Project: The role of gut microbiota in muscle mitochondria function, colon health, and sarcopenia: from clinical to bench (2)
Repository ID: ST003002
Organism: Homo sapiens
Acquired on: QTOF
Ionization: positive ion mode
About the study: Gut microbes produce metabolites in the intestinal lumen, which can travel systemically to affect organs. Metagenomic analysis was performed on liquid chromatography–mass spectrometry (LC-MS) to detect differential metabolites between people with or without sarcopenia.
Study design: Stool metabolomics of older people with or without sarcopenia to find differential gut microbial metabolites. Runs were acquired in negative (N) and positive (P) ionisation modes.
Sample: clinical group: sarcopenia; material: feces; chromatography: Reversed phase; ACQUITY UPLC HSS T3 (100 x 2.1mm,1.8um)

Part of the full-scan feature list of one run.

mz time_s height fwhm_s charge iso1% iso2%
348.7 235 4.8e2 2 - - -
309.2 235 4.2e2 14 - - -
404.2 235 3.8e2 2 - - -
472.2 235 3.7e2 4 - - -
166.1 235 3.3e2 4 - - -
361.2 236 8.9e2 7 - - -
141.1 236 2.6e2 6 - - -
145.1 236 1.3e3 3 - - -
196.1 236 9.0e2 4 - - -
240.1 236 8.6e2 8 - - -
250.2 237 1.9e3 4 - - -
399.2 237 1.5e3 3 - - -
663.4 237 9.3e2 2 - - -
404.2 237 8.3e2 2 - - -
369.2 237 7.6e2 4 - - -
391.2 237 6.3e2 3 - - -
1018.6 237 5.6e2 4 - - -
205.1 237 4.3e2 23 - - -
258.1 237 3.2e2 3 - - -
401.7 237 1.7e3 3 - - -
801.4 237 8.1e2 3 - - -
518.8 237 7.3e2 4 - - -
402.2 237 7.2e2 2 - - -
399.7 237 6.4e2 2 - - -
393.2 237 6.0e2 8 - - -
292.2 237 4.5e2 10 - - -
392.0 237 4.3e2 2 - - -
1023.6 237 4.0e2 3 - - -
108.0 237 3.7e2 2 - - -
518.3 238 1.5e3 5 - - -
520.8 238 1.3e3 4 - - -
415.1 238 8.8e2 6 - - -
521.3 238 6.6e2 4 - - -
194.1 238 3.0e2 5 - - -
523.3 238 4.9e2 3 - - -
263.1 239 2.5e2 3 - - -
381.7 239 9.6e2 3 - - -
384.2 239 5.4e2 2 - - -
266.2 239 4.6e2 4 - - -
368.1 239 4.0e2 8 - - -
55.1 239 3.0e2 4 - - -
363.1 240 1.4e3 4 1 20 -
126.1 240 1.2e3 6 - - -
379.2 240 1.2e3 3 1 27 -
649.3 240 8.8e2 3 - - -
761.4 240 6.8e2 2 - - -
200.1 240 5.9e2 3 - - -
379.8 240 5.2e2 2 - - -
204.1 240 4.9e2 4 - - -
265.1 240 3.1e2 5 - - -
307.2 240 1.6e3 2 - - -
136.1 240 9.1e2 6 - - -
329.1 240 8.3e2 3 - - -
158.0 240 6.8e2 4 - - -
405.2 240 4.8e2 7 - - -
81.1 240 4.6e2 2 - - -
210.1 240 4.1e2 6 - - -
83.1 240 3.9e2 4 - - -
685.3 240 3.4e2 2 - - -
1062.6 241 9.1e2 4 1 45 -
202.1 241 8.6e2 4 - - -
1067.6 241 5.3e2 3 - - -
237.1 241 4.4e2 6 - - -
531.8 241 2.6e2 2 - - -
540.3 241 2.3e3 4 1 22 -
542.8 241 2.0e3 4 - - -
540.8 241 1.1e3 4 - - -
543.3 241 1.0e3 4 - - -
297.2 241 5.9e2 3 - - -
196.1 241 5.7e2 7 - - -
226.1 241 4.8e2 3 - - -
368.4 241 4.3e2 2 - - -
421.3 242 2.1e3 3 - - -
158.1 242 1.9e3 2 - - -
423.7 242 1.7e3 3 - - -
377.2 242 1.6e3 4 - - -
264.2 242 1.2e3 3 1 26 -
421.8 242 1.1e3 2 - - -
424.2 242 8.7e2 2 - - -
426.2 242 7.3e2 2 - - -
845.4 242 7.1e2 2 - - -
242.2 242 7.1e2 3 - - -
545.3 242 6.1e2 4 - - -
309.2 242 6.0e2 5 - - -
230.1 242 6.0e2 2 - - -
293.1 242 4.7e2 25 - - -
272.2 242 4.5e2 5 - - -
550.8 242 3.3e2 2 - - -
123.1 242 3.1e2 5 - - -
371.2 242 6.5e2 4 - - -
321.2 242 6.3e2 4 - - -
241.1 242 4.1e2 6 - - -
350.2 242 3.9e2 5 - - -
194.1 242 3.8e2 7 - - -
160.0 242 2.5e2 6 - - -
353.2 243 1.1e3 5 - - -
235.2 243 7.1e2 14 - - -
255.2 243 6.8e2 14 - - -
273.2 243 6.6e2 6 - - -
411.2 243 6.1e2 3 - - -
